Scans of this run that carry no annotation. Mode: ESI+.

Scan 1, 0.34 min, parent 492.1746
102.0546 5
104.0529 21
130.0488 12
133.0309 37
134.0350 4
147.0760 12
147.1142 3
148.0599 18
150.0577 100
151.0603 6
152.0540 4

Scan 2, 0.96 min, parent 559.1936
146.0601 5
188.0706 100
189.0740 14
205.0963 30

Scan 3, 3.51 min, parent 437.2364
106.0270 4
124.0385 4
151.0386 25
152.0414 4
437.2360 100

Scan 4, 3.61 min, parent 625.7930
475.9946 4
477.9884 4
540.0073 11
541.0087 7
558.0168 4
616.7854 6
622.0283 61
623.0322 100
624.0339 17

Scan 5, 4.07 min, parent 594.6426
86.0960 4
112.0753 3
129.1034 7
136.0777 3
185.1647 4
187.1081 7
255.2083 3
467.2210 4
575.3933 3
576.3898 100
577.3920 42
578.3986 11
592.3945 3
594.6418 4

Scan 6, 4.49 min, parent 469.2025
86.0971 4
199.1820 9
333.0767 15
335.0922 6
469.2045 100

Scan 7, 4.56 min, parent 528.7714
145.0478 4
161.1319 7
255.2084 3
398.3398 3
416.3508 10
417.3595 3
445.7473 6
446.2496 4
457.2042 10
457.7079 7
519.7657 12
520.2621 7
520.7568 3
528.7726 100

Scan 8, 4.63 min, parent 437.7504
398.3422 100
399.3468 19
400.3516 9
437.7494 53

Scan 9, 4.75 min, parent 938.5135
197.1277 2
894.5272 6
895.5257 3
938.5121 100

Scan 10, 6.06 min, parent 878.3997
308.1257 100
309.1288 18
326.1361 12

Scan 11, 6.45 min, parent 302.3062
284.2924 14
302.3047 100

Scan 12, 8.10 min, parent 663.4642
291.2323 4
622.0312 10
623.0339 3
663.4654 100

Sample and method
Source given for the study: food metagenome
Acquired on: maXis
Preparation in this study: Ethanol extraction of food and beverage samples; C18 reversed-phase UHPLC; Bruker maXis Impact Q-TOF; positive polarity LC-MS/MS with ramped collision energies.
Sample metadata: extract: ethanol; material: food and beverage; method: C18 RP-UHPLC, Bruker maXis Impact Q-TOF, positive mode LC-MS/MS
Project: Global Foodomics dataset 3500
